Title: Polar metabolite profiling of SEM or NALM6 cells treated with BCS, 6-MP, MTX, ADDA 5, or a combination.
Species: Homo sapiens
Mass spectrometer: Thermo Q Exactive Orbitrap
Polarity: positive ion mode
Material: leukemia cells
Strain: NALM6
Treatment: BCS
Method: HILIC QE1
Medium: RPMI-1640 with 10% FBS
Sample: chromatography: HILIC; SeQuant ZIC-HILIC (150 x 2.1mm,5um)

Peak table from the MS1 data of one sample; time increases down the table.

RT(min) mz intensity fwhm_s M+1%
3.66 227.183 1.0e5 57 -
3.66 228.086 9.7e4 8 -
3.66 326.105 9.0e4 25 -
3.66 286.139 8.5e4 14 -
3.69 140.034 4.4e5 17 -
3.69 215.074 1.8e5 30 -
3.69 229.154 1.8e5 22 -
3.69 200.091 1.5e5 25 -
3.69 170.044 1.1e5 10 -
3.69 102.091 1.1e5 10 -
3.69 246.097 1.0e5 19 -
3.69 147.091 8.7e4 59 -
3.71 315.118 7.1e5 27 -
3.71 243.061 5.8e5 56 -
3.71 155.045 5.7e5 33 -
3.71 114.055 3.9e5 21 -
3.71 260.076 2.7e5 46 -
3.71 303.070 2.5e5 22 -
3.71 181.990 1.9e5 98 -
3.71 259.128 1.8e5 44 -
3.71 290.123 1.8e5 13 -
3.71 356.108 1.7e5 79 -
3.71 282.054 1.4e5 56 -
3.71 276.195 1.3e5 22 -
3.71 795.607 1.1e5 22 -
3.71 744.552 1.1e5 22 -
3.71 431.075 1.0e5 13 -
3.71 193.158 1.0e5 32 -
3.71 396.998 9.9e4 27 -
3.71 344.098 7.8e4 8 -
3.74 139.050 6.9e5 29 -
3.74 184.071 6.7e5 14 -
3.74 154.049 4.9e5 21 -
3.74 287.123 4.9e5 56 -
3.74 237.086 2.7e5 22 -
3.74 540.036 2.1e5 29 -
3.74 190.071 1.5e5 13 -
3.74 251.185 1.2e5 44 -
3.74 194.092 1.1e5 21 -
3.74 180.076 1.1e5 19 -
3.74 594.029 9.9e4 8 -
3.77 86.060 4.0e5 21 -
3.77 414.034 2.2e5 24 -
3.77 238.089 2.0e5 29 -
3.77 284.123 1.1e5 35 -
3.77 298.049 9.4e4 40 -
3.79 150.112 1.1e5 17 -
3.82 146.117 3.0e5 21 -
3.82 191.066 1.3e5 21 -
3.82 187.107 1.2e5 16 -
3.82 345.129 1.2e5 27 -
3.85 128.101 6.2e5 25 -
3.85 217.081 3.9e5 21 -
3.85 199.071 3.5e5 22 -
3.85 281.099 3.3e5 19 -
3.85 334.113 1.9e5 33 -
3.85 173.055 1.8e5 19 -
3.85 214.180 1.5e5 41 -
3.85 338.341 1.5e5 68 -
3.85 105.074 1.3e5 10 -
3.85 440.055 1.1e5 19 -
3.85 151.050 1.1e5 14 -
3.85 747.607 9.9e4 16 -
3.87 111.081 5.3e5 24 -
3.87 434.934 5.1e5 64 -
3.87 137.059 4.6e5 14 -
3.87 146.081 3.1e5 29 -
3.87 491.983 2.4e5 97 -
3.87 119.035 1.7e5 10 -
3.87 149.059 1.6e5 32 -
3.87 158.090 1.5e5 22 -
3.87 112.075 1.4e5 25 -
3.87 785.587 1.3e5 21 -
3.87 744.588 1.3e5 64 -
3.87 156.085 1.2e5 10 -
3.87 269.076 1.2e5 11 -
3.87 484.253 1.2e5 70 -
3.87 294.054 1.1e5 11 -
3.87 303.118 9.5e4 8 -
3.90 417.003 7.0e5 70 -
3.90 118.065 3.7e5 32 -
3.90 103.054 3.1e5 16 -
3.90 259.092 2.7e5 27 -
3.90 229.199 1.9e5 68 -
3.90 421.334 1.2e5 59 -
3.90 176.105 1.1e5 14 -
3.90 172.141 8.3e4 13 -
3.93 241.081 3.6e5 32 -
3.93 187.071 3.3e5 19 -
3.93 286.091 2.5e5 41 -
3.93 146.044 2.2e5 19 -
3.93 255.097 1.7e5 37 -
3.93 152.107 1.5e5 32 -
3.93 234.148 1.5e5 148 -
3.93 203.055 1.2e5 30 -
3.93 127.039 1.2e5 16 -
3.93 131.085 1.1e5 10 -
3.93 178.159 1.1e5 54 -
3.93 221.091 7.8e4 21 -
3.95 114.066 7.5e5 19 -
3.95 144.080 1.4e5 13 -
3.95 169.097 1.3e5 27 -
3.95 174.127 1.1e5 19 -
3.95 336.325 1.1e5 62 -
3.98 424.026 2.5e5 68 -
4.00 377.984 3.5e5 67 -
4.00 401.984 1.6e5 64 -
4.00 200.183 1.3e5 14 -
4.00 225.032 1.2e5 70 -
4.00 102.091 1.0e5 120 -
4.00 243.043 9.6e4 29 -
4.03 162.055 5.0e5 29 -
4.03 291.118 4.1e5 22 -
4.03 406.015 2.8e5 10 -
4.03 349.978 1.7e5 64 -
4.03 211.053 1.4e5 51 -
4.03 272.076 1.4e5 32 -
4.03 317.134 1.3e5 48 -
4.03 125.092 1.2e5 32 -
4.03 202.016 1.1e5 10 -
4.06 273.119 3.5e5 21 -
4.06 201.050 1.3e5 10 -
4.06 317.097 1.2e5 33 -
4.06 287.033 9.3e4 21 -
4.08 124.092 6.6e5 22 -
4.08 211.169 9.4e4 16 -
4.08 123.100 9.3e4 14 -
4.08 830.902 8.9e4 19 -
4.08 398.977 8.3e4 21 -
4.11 166.049 4.2e5 25 -
4.11 254.084 1.0e5 14 -
4.14 124.082 7.1e5 24 -
4.14 254.124 6.4e5 16 -
4.14 179.063 2.0e5 270 -
4.14 253.116 1.7e5 14 -
4.14 785.586 1.2e5 21 -
4.14 704.577 1.1e5 16 -
4.14 288.090 8.9e4 14 -
4.16 165.065 7.3e5 29 -
4.16 455.032 4.9e5 65 -
4.16 395.995 4.6e5 137 -
4.16 227.048 3.6e5 87 -
4.16 185.055 3.3e5 22 -
4.16 452.021 2.5e5 6 -
4.16 362.973 2.1e5 67 -
4.16 187.107 1.4e5 30 -
4.16 348.064 1.2e5 21 -
4.16 309.065 9.5e4 22 -
4.19 152.016 1.2e5 17 -
4.19 113.034 1.2e5 52 -
4.19 276.195 1.1e5 24 -
4.19 246.097 1.1e5 24 -
4.19 126.066 1.0e5 27 -
4.19 201.077 9.8e4 11 -
4.22 74.060 8.2e5 19 -
4.22 108.044 1.7e5 22 -
4.22 209.092 1.5e5 83 -
4.22 294.054 1.5e5 32 -
4.22 258.060 1.4e5 10 -
4.22 280.100 1.2e5 21 -
4.22 270.315 1.1e5 30 -
4.22 569.009 1.0e5 43 -
4.22 212.037 9.8e4 21 -
4.22 791.965 8.8e4 11 -
4.22 314.134 7.8e4 10 -
4.24 271.038 5.2e5 32 -
4.27 244.081 4.2e5 54 -
4.27 201.082 1.2e5 11 -
4.27 335.106 1.0e5 17 -
4.30 217.070 9.9e4 8 -
4.30 256.081 8.7e4 22 -
4.30 138.122 8.0e4 16 -
4.32 413.995 8.3e5 14 -
4.35 124.063 7.1e5 19 -
4.35 286.139 2.5e5 29 -
4.35 528.073 2.1e5 37 -
4.35 182.044 1.8e5 17 -
4.35 274.103 1.7e5 32 -
4.35 382.015 1.4e5 21 -
4.35 121.069 9.0e4 16 -
4.35 292.113 7.6e4 6 -
4.38 158.044 3.2e5 11 -
4.38 142.062 1.6e5 6 -
4.38 147.080 1.3e5 49 -
4.38 330.081 1.3e5 24 -
4.38 109.052 9.4e4 11 -
4.38 664.456 7.8e4 24 -
4.40 137.045 1.3e5 11 -
4.40 91.107 1.0e5 30 -
4.40 97.076 8.1e4 14 -
4.43 380.984 3.9e5 67 -
4.43 413.968 1.7e5 64 -
4.43 544.031 1.7e5 24 -
4.43 316.102 1.3e5 52 -
4.43 173.100 9.6e4 11 -
4.43 234.060 9.1e4 11 -
4.43 315.174 8.6e4 19 -
4.43 287.033 7.6e4 13 -
4.43 345.129 7.5e4 14 -
4.46 351.010 5.9e5 35 -
